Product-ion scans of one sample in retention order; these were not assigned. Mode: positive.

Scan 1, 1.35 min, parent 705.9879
strong (>30%): 644.0107
medium (5-30%): 87.0943 582.0096 602.0204 645.0133 705.9786
weak (<5%): 290.9428 318.9290 435.9684 474.0049 521.9606 603.0302 646.1994 686.0045

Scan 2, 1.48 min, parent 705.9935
strong (>30%): 644.0132
medium (5-30%): 87.0917 88.0730 268.9311 371.9786 377.2222 420.3461 556.7560 582.0168 602.0168 645.0023 645.0685 677.9918
weak (<5%): 392.8154

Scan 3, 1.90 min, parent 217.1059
strong (>30%): 217.1060
medium (5-30%): 137.0949 170.0185 172.9498 183.1064 191.0217 194.9395 199.9908 203.9661

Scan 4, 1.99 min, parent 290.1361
strong (>30%): 81.0726 89.0586 177.0237 195.0154 209.0703 223.0415 223.1110 227.2033 237.1060 239.1189 250.9378 251.0916 265.1090 274.1538

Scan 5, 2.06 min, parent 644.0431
strong (>30%): 312.8763 397.9763 406.9785 450.9456 474.5696 518.1651 552.6949 557.2361 557.6483 563.7633 581.2625 602.0123 640.9951 641.9955

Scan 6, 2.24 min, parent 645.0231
strong (>30%): 212.0585 220.0358 318.9638 454.9710 475.2175 493.2542 542.7161 546.9561 550.5603 551.9609 576.5052 604.0139 626.2703 642.0728

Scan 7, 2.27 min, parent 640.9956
strong (>30%): 204.9729 339.2416 383.0369 390.0906 477.0760 490.1867 500.6531 596.9942 602.0276
medium (5-30%): 85.0635 318.1928 499.9934 514.9013 541.9691

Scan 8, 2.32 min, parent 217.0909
strong (>30%): 75.0425 97.0642 125.0902 152.1376 155.0681 168.0387 174.0363 184.9592 191.0360 193.0703 199.1328 201.0876 210.9515 214.0006

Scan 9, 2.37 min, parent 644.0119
strong (>30%): 644.0071
medium (5-30%): 83.0458 171.0347 210.9681 212.9718 290.1607 339.2209 463.4030 472.9589 532.9751 540.0862 602.0269 641.0045 641.7311

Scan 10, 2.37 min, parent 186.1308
strong (>30%): 163.1150 181.1276 186.1293
medium (5-30%): 75.0268 93.0367 107.0555 109.0623 117.9787 127.0929 145.1076 159.1476 168.0981 168.9668 181.0826

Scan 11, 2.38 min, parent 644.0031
strong (>30%): 644.0113
medium (5-30%): 281.9779 326.9215 330.9557 354.0400 361.0688 397.0573 420.0543 517.6199 538.0668 558.9550 602.0189 641.0068 642.2936

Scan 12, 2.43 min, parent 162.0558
strong (>30%): 162.0542
medium (5-30%): 80.9475 120.0423 128.0512 129.0540 135.0901 137.0556 158.0744 160.0674
weak (<5%): 77.0061 79.0211 84.9603 139.9812

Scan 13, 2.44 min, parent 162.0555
strong (>30%): 162.0555
medium (5-30%): 116.9684 137.0544 140.0339
weak (<5%): 79.1021 120.0298 127.0876 139.9694 140.0558 146.0619 151.0651 157.0168

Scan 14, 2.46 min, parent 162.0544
strong (>30%): 162.0550
medium (5-30%): 86.0008 102.9719 137.0568
weak (<5%): 95.0420 116.9673 128.0506 132.9660 137.9438 139.9777 140.0560 152.0710 157.9895 160.0539

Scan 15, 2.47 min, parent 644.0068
strong (>30%): 644.0158
medium (5-30%): 239.0511 258.0897 299.1129 334.9413 345.1714 431.2472 435.1032 445.1189 482.4272 488.1092 546.9663 595.6283 602.0471

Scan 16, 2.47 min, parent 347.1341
strong (>30%): 347.1306
medium (5-30%): 141.0751 158.0532 175.0501 182.9721 184.9286 197.0466 219.1001 248.9218 264.0573 300.9175 307.2227 317.1131 337.0454

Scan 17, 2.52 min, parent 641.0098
strong (>30%): 161.0797 300.9537 333.0027 379.8904 385.1012 418.0818 478.9402 517.9960 522.9730 532.2248 555.1782 602.0090 639.2202 641.0154

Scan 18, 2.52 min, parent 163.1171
strong (>30%): 128.0537 131.0587 137.0555 163.1151
medium (5-30%): 101.9470 107.0526 108.9524 131.1413 133.0659 139.0529 144.0715 148.0557 149.0664 152.0575

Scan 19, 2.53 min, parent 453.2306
strong (>30%): 453.2292
medium (5-30%): 193.0305 215.0329 237.0862 268.8955 274.0690 300.0885 300.9086 355.1078 357.7976 367.0274 415.8366 435.2206 451.1164

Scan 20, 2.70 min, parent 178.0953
strong (>30%): 83.0856 95.0888 115.0482 119.0505 120.0528 121.1013 127.0440 134.1017 135.0380 142.9708 150.0132 155.0708 167.0377 172.9478

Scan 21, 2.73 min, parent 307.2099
strong (>30%): 171.0132 307.2099
medium (5-30%): 85.1035 95.0838 118.9991 138.0034 153.0007 155.0198 179.0777 199.0455 223.1192 239.1056 248.8951 286.1343

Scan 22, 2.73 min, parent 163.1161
strong (>30%): 75.0288 84.9638 97.9924 116.0325 116.9647 128.0531 137.0594 138.0559 138.9853 139.9808 140.0552 149.0647 152.0657 161.0988

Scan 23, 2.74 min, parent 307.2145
strong (>30%): 171.0137 307.2142
medium (5-30%): 121.0142 145.0464 153.0013 155.0189 156.0220 219.9473 223.1160 227.1937 239.1075 240.1101 243.0930 302.8481

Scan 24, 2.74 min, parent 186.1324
strong (>30%): 163.1138 181.1254
medium (5-30%): 75.0258 84.9579 85.9933 89.0432 93.0373 127.0929 139.0797 145.1056 161.1008 181.9480 182.1266 186.1344

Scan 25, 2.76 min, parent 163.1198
strong (>30%): 98.0128 127.0956 128.0521 137.0567 139.9838 140.0641 163.1158
medium (5-30%): 118.9657 132.9627 141.0512 145.1055 148.9118 150.0441 152.9791

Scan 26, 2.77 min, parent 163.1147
strong (>30%): 137.0566 139.9800 140.0580 160.0706 163.1159
medium (5-30%): 84.9592 93.0423 109.0173 118.0239 141.1801 142.0229 143.0338 143.0827 149.0602

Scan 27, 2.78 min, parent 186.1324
strong (>30%): 163.1151 181.1255
medium (5-30%): 79.0223 93.0360 127.0937 145.1035 164.1171 181.0103 186.1319
weak (<5%): 84.9596 89.0414 153.1011 181.2030 181.9820

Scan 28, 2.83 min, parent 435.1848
strong (>30%): 435.1823
medium (5-30%): 91.0584 165.1039 189.1313 245.8607 273.0570 292.0649 296.0878 319.0038 332.0299 357.1928 363.1676 379.1751 419.1816

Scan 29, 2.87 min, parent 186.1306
strong (>30%): 163.1145 181.1251 186.1298
medium (5-30%): 75.0254 127.0928 145.1061 164.1159 181.9467 182.1274
weak (<5%): 77.0051 83.0818 121.0731 142.1869

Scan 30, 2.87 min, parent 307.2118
strong (>30%): 171.0120 307.2152
medium (5-30%): 137.0060 153.0056 155.0095 172.0146 197.9545 202.0736 202.1009 223.1203 224.1173 239.1196 256.0131 305.1613

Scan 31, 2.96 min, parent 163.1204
strong (>30%): 137.0569 145.1052 163.1179
medium (5-30%): 76.0216 79.0195 86.0014 95.0101 128.0545 141.9869 146.0562 149.0656 152.9496 152.9869 159.0000

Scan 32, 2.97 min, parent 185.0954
strong (>30%): 163.1155 181.1252
medium (5-30%): 75.0268 79.0201 93.0360 107.0519 121.1015 127.0922 145.1051 161.1023 182.1277
weak (<5%): 167.1046 174.9921 175.0614

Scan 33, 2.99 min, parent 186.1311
strong (>30%): 163.1146 181.1250 186.1312
medium (5-30%): 75.0257 79.0200 95.0125 107.0522 127.0926 128.9491 145.1043 165.1247
weak (<5%): 127.0380 164.1128 165.0310

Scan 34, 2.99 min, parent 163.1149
strong (>30%): 84.9612 95.0083 107.0522 113.0184 128.0549 131.0524 133.0642 137.0551 138.0578 139.0542 145.0984 151.0688 160.0719 163.1140

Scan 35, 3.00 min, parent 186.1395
strong (>30%): 163.1143 181.1249
medium (5-30%): 75.0251 93.0355 127.0914 145.1032 164.1086
weak (<5%): 85.0652 107.0870 117.0440 121.0680 143.0649 153.9588 177.1075

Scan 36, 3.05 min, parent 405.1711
strong (>30%): 405.1725
medium (5-30%): 186.9243 190.1511 193.0984 209.0770 222.9733 253.1354 254.0862 315.2077 329.9633 341.0732 347.8542 370.1583 389.2001

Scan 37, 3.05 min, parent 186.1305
strong (>30%): 163.1155 181.1247
medium (5-30%): 75.0256 77.0060 79.0200 93.0367 107.0490 127.0938 145.1042 164.1158 165.1172
weak (<5%): 121.0708 130.0163 182.1251

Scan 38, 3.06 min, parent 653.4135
strong (>30%): 87.0453 89.0514 133.0863 193.0728 258.0894 267.1299 319.1107 545.0170 631.3216 635.3813 636.3780
medium (5-30%): 177.1076 222.1456 572.5807

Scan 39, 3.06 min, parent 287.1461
strong (>30%): 137.0081 171.0134 223.1181 287.1439
medium (5-30%): 121.0152 153.0045 154.0045 155.0213 189.0307 217.2010 235.0009 239.1086 265.0745 272.2610

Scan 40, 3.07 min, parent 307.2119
strong (>30%): 155.0194 171.0139 307.2133
medium (5-30%): 121.0130 137.0071 153.0045 172.0173 223.1198 239.1147 240.1187 305.1593
weak (<5%): 173.0155 224.1196 289.1302

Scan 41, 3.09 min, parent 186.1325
strong (>30%): 163.1135 181.1262
medium (5-30%): 75.0257 79.0200 93.0351 127.0938 145.1045 164.1218 182.1295
weak (<5%): 95.0172 95.8595 121.0629 147.0849 165.1207

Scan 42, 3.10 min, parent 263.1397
strong (>30%): 200.1002 263.1385
medium (5-30%): 99.0833 116.0057 117.0055 124.0034 125.0096 156.9983 158.0512 167.0579 196.0898 199.0999 209.0406 209.1019

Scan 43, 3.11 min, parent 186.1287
strong (>30%): 163.1147 181.1258
medium (5-30%): 75.0252 79.0206 93.0355 127.0923 145.1049 164.1190 182.1275
weak (<5%): 77.0055 85.0633 95.0173 109.0613 181.9470

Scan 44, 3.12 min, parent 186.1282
strong (>30%): 163.1154 181.1239
medium (5-30%): 77.0060 127.0952 145.1059 164.1142 186.1322
weak (<5%): 89.0439 90.0474 93.0319 97.1002 125.0593 145.0717 146.1089

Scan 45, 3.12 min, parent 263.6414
strong (>30%): 158.0503 200.0986
medium (5-30%): 116.0070 117.0046 125.0111 136.9347 140.8335 145.1038 156.9938 159.0466 167.0634 173.0080 184.1704 191.0884

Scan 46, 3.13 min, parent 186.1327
strong (>30%): 163.1148 181.1247
medium (5-30%): 75.0266 79.0211 93.0354 127.0947 145.1039 164.1167 182.1275 186.1314
weak (<5%): 121.0676 135.0836 181.9509

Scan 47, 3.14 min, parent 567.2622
strong (>30%): 567.2689
medium (5-30%): 226.1518 227.0916 252.0419 291.2515 360.2408 379.0735 381.0662 403.9845 440.5187 469.2985 490.8924 504.0603 564.3156

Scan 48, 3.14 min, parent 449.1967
strong (>30%): 449.1978
medium (5-30%): 133.0892 143.0037 215.1314 237.0017 331.1642 343.4021 349.1131 402.1840 406.2364 415.0632 415.0914 431.1709 447.0562

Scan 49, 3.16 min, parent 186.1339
strong (>30%): 163.1147 181.1263
medium (5-30%): 75.0260 79.0241 84.9600 85.1001 93.0386 95.0162 97.0645 127.0933 128.0988 145.1043 164.1173 186.1313

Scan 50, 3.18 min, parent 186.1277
strong (>30%): 163.1147 181.1251
medium (5-30%): 75.0253 79.0207 89.0406 93.0366 99.0627 107.0520 121.1008 127.0942 145.1044 163.9421 164.1180 186.1294

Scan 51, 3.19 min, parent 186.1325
strong (>30%): 163.1151 181.1259
medium (5-30%): 93.0352 107.0517 145.1044 182.1299 186.1329
weak (<5%): 75.0219 77.0052 79.0235 125.0654 127.0938 146.1068 164.1144

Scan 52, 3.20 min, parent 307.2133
strong (>30%): 171.0142 307.2124
medium (5-30%): 137.0068 153.0017 155.0182 172.0160 189.0244 223.1189 239.1107 305.1377
weak (<5%): 121.0127 173.0079 240.1134 273.0686

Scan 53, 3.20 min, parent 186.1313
strong (>30%): 163.1150 181.1247
medium (5-30%): 75.0254 83.0906 127.0956 145.1062 164.1167 182.1251 186.1307
weak (<5%): 79.0193 107.0545 108.0543 121.0651 135.0795

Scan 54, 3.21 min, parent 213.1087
strong (>30%): 129.0472 213.1091
medium (5-30%): 83.0471 95.0744 109.0645 111.0799 131.0842 145.0165 153.0919 190.0942 195.0946 195.1334 195.1746 196.9957

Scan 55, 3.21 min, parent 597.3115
strong (>30%): 597.3121
medium (5-30%): 322.8957 335.0591 344.1840 358.1853 371.1051 391.0645 409.0722 446.1334 456.7107
weak (<5%): 109.0556 383.2140 470.1756 593.8181

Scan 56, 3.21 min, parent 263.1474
strong (>30%): 158.0541 200.0987
medium (5-30%): 114.9536 114.9980 116.0042 117.0673 132.9596 137.9982 167.0613 171.0143 172.9952 191.8313 203.1002 209.1046

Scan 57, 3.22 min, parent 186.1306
strong (>30%): 163.1142 181.1266
medium (5-30%): 75.0246 79.0210 93.0370 145.1005 182.1290 186.1326
weak (<5%): 95.0149 121.0685 127.0901 183.1305

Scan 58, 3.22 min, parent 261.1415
strong (>30%): 200.1008
medium (5-30%): 91.0804 95.0885 117.0691 124.0046 125.0104 158.0512 171.0158 197.0384 201.0324 235.1271 237.0801 244.1135 255.0902

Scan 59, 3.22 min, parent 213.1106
strong (>30%): 145.0443 213.1092
medium (5-30%): 89.0612 111.0387 125.0614 125.9927 129.0486 136.0866 167.0712 177.0944 195.1300 197.1153 202.0223 210.0704

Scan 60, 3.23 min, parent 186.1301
strong (>30%): 163.1151 181.1254
medium (5-30%): 75.0243 93.0354 107.0522 127.0934 145.1043 164.1168 182.1256 186.1308
weak (<5%): 79.0207 121.0654 161.1001

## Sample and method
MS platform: maXis
Study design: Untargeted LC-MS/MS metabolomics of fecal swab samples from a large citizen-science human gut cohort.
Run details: run type: blank
Data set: AmericanGut3K dataset
